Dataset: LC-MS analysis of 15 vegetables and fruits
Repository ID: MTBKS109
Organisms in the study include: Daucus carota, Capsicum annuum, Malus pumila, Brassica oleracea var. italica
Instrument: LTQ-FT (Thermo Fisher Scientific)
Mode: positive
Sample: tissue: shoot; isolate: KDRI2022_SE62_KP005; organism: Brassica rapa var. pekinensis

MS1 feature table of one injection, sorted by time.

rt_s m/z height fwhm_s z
5515 481.374 6.1e3 46 -
5520 357.246 5.1e3 33 -
5524 660.423 4.3e4 32 1
5529 300.289 4.3e4 32 1
5534 425.289 1.8e4 77 -
5534 653.526 1.4e4 262 -
5534 389.111 7.0e3 22 -
5534 397.217 6.2e3 62 -
5534 847.052 5.7e3 63 -
5538 494.324 2.4e4 45 1
5538 364.285 1.7e4 22 -
5538 1073.299 1.0e4 50 -
5538 325.256 1.0e4 213 -
5538 655.548 6.2e3 69 -
5538 655.286 6.2e3 18 -
5538 392.283 4.5e3 50 -
5543 610.569 9.4e3 51 -
5543 344.269 4.6e3 134 -
5547 846.067 5.8e3 122 -
5547 578.282 5.8e3 63 -
5547 344.267 5.7e3 77 -
5547 371.100 4.6e3 36 -
5551 255.233 4.6e3 17 -
5551 254.089 4.5e3 86 -
5555 335.258 3.5e4 32 1
5555 522.249 2.5e4 23 -
5555 536.265 2.1e4 23 -
5555 505.223 1.6e4 23 -
5555 391.225 1.1e4 23 -
5555 962.244 9.7e3 86 -
5555 281.247 9.3e3 183 -
5555 613.900 9.2e3 54 -
5555 317.247 8.6e3 23 -
5555 550.282 7.3e3 19 -
5555 580.367 6.4e3 35 -
5555 271.188 6.0e3 37 -
5560 577.277 1.8e4 110 -
5560 624.351 1.4e4 50 -
5560 576.368 1.3e4 42 -
5560 357.244 5.3e3 175 -
5566 592.361 3.8e4 50 1
5566 608.357 1.5e4 48 -
5566 612.312 1.1e4 110 -
5566 373.240 6.7e3 124 -
5566 688.203 5.5e3 59 -
5570 633.242 8.7e3 83 -
5574 361.222 1.9e4 23 -
5574 426.357 7.5e3 69 -
5574 429.207 5.8e3 168 -
5574 383.203 5.6e3 15 -
5574 577.371 5.3e3 31 -
5578 668.602 6.0e3 52 -
5578 671.542 4.7e3 29 -
5578 378.249 4.6e3 33 -
5582 669.180 4.5e3 50 -
5585 687.306 6.0e3 19 -
5585 458.280 4.7e3 156 -
5593 967.404 7.1e3 23 -
5593 512.276 6.7e3 106 -
5593 283.283 4.9e3 31 -
5601 415.228 6.7e3 212 -
5601 308.294 6.0e3 23 -
5601 654.521 4.6e3 33 -
5605 354.319 7.1e3 187 -
5608 663.454 1.5e4 253 1
5608 273.092 6.0e3 17 -
5612 329.288 1.3e4 608 1
5612 671.963 9.6e3 40 -
5615 501.284 7.9e3 21 -
5615 440.268 7.1e3 77 -
5615 536.377 4.7e3 28 -
5622 1073.314 1.4e4 107 -
5622 352.304 7.6e3 132 -
5622 962.248 7.2e3 45 -
5625 1075.312 8.6e3 86 -
5625 700.213 4.7e3 78 -
5630 401.289 1.4e4 29 -
5630 671.546 6.9e3 102 -
5630 355.231 5.0e3 150 -
5630 628.195 5.0e3 64 -
5638 751.770 6.7e3 104 -
5638 688.197 6.6e3 46 -
5638 457.257 6.3e3 29 -
5638 637.538 6.3e3 49 -
5643 372.346 2.1e4 29 1
5643 354.324 9.2e3 21 -
5643 613.689 7.6e3 120 -
5643 371.100 4.8e3 88 -
5647 680.479 9.7e3 298 -
5647 694.495 9.1e3 207 -
5651 624.388 2.9e4 33 1
5651 635.427 1.1e4 37 -
5651 447.217 1.0e4 156 -
5654 346.284 6.5e3 323 -
5654 325.213 5.7e3 24 -
5654 681.494 5.4e3 56 -
5658 368.425 6.4e3 29 -
5658 308.295 6.1e3 37 -
5658 397.216 4.9e3 21 -
5662 663.288 7.0e3 30 -
